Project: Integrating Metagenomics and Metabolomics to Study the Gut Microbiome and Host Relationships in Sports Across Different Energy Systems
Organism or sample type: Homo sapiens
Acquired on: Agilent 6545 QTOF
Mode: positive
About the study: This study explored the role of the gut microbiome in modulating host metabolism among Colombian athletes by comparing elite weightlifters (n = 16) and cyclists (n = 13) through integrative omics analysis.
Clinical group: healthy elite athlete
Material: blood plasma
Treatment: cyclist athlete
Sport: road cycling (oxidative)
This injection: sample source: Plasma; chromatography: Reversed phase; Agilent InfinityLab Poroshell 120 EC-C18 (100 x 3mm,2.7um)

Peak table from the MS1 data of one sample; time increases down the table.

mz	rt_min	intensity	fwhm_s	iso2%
141.057	2.47	2.5e3	5	-
158.084	2.47	2.0e3	5	-
147.087	2.47	1.9e3	4	-
754.188	2.47	1.8e3	4	-
128.050	2.47	1.7e3	4	-
128.060	2.47	1.6e3	6	-
140.050	2.47	1.5e3	5	-
243.051	2.47	1.4e3	9	-
433.146	2.47	1.2e3	4	-
227.080	2.48	2.3e3	4	-
259.015	2.48	1.3e3	5	-
116.071	2.48	1.2e3	8	-
71.930	2.55	5.0e3	105	-
75.974	2.55	1.4e3	11	-
99.967	2.55	1.4e3	250	-
160.085	2.55	1.3e3	45	-
97.007	2.58	1.8e3	19	-
133.068	2.60	1.3e3	12	-
56.942	2.60	1.2e3	13	-
72.946	2.65	2.5e3	64	-
959.964	2.65	1.9e3	22	-
79.014	2.67	1.1e3	280	-
122.055	2.68	1.8e3	7	-
104.050	2.68	1.2e3	4	-
132.045	2.70	2.0e3	5	-
79.006	2.70	1.1e3	68	-
229.998	2.73	1.1e3	12	-
116.972	2.73	1.1e3	16	-
117.935	2.76	1.6e3	15	-
162.055	2.76	1.2e3	5	-
106.992	2.78	2.6e3	27	-
302.197	2.78	1.2e3	8	-
165.055	2.80	1.4e3	6	-
156.974	2.80	1.3e3	5	-
173.038	2.80	1.1e3	5	-
123.117	2.81	1.9e3	5	-
485.359	2.81	1.5e3	19	-
102.091	2.83	2.4e3	13	-
84.938	2.83	1.6e3	7	-
244.155	2.85	1.3e3	4	-
122.054	2.88	1.8e3	9	-
134.060	2.90	2.9e3	5	-
132.045	2.91	2.3e3	6	-
133.050	2.91	1.2e3	6	-
128.951	2.93	1.4e3	5	-
115.054	2.96	6.7e3	4	-
142.065	2.96	6.7e3	5	-
117.070	2.96	3.7e3	4	-
117.057	2.96	3.2e3	5	-
143.084	2.96	2.4e3	7	-
160.074	2.96	2.2e3	14	-
269.127	2.96	1.6e3	4	-
285.099	2.96	1.3e3	6	-
189.099	2.96	1.2e3	5	-
75.945	2.98	2.7e3	46	-
102.055	2.98	1.7e3	7	-
197.129	3.03	5.7e3	4	-
120.081	3.03	2.0e3	6	-
103.055	3.03	1.1e3	9	-
91.956	3.05	1.3e3	4	-
174.009	3.06	1.1e3	14	-
105.935	3.08	4.3e3	167	-
85.946	3.09	2.5e3	15	-
114.091	3.09	1.2e3	6	-
246.170	3.13	4.0e3	5	-
158.987	3.14	1.2e3	6	-
56.943	3.14	1.1e3	24	-
138.066	3.16	2.4e3	6	-
195.088	3.18	3.4e3	4	-
107.049	3.18	3.4e3	20	-
116.975	3.19	1.2e3	36	-
145.049	3.19	1.1e3	12	-
105.045	3.23	5.5e3	4	-
95.049	3.23	4.5e3	4	-
222.112	3.23	1.9e3	30	-
187.096	3.23	1.8e3	4	-
302.196	3.26	1.8e3	15	-
123.117	3.26	1.8e3	10	-
76.943	3.26	1.2e3	8	-
98.961	3.28	2.5e3	14	-
402.212	3.28	1.3e3	9	-
102.091	3.29	3.2e3	10	-
202.107	3.29	2.6e3	9	-
293.191	3.29	1.4e3	9	-
128.951	3.31	1.2e3	6	-
84.045	3.33	2.6e3	4	-
129.066	3.33	2.5e3	5	-
136.076	3.34	4.6e3	4	-
303.074	3.34	4.3e3	4	-
147.076	3.34	3.6e3	4	-
265.119	3.34	3.5e3	4	-
307.087	3.34	1.5e3	4	-
119.090	3.34	1.1e3	9	-
58.998	3.36	1.0e3	12	-
327.202	3.38	1.2e3	10	-
70.942	3.39	2.7e3	67	-
340.260	3.46	1.3e3	28	-
174.185	3.47	1.6e3	14	-
114.128	3.56	3.3e3	3	-
97.008	3.57	1.6e3	6	-
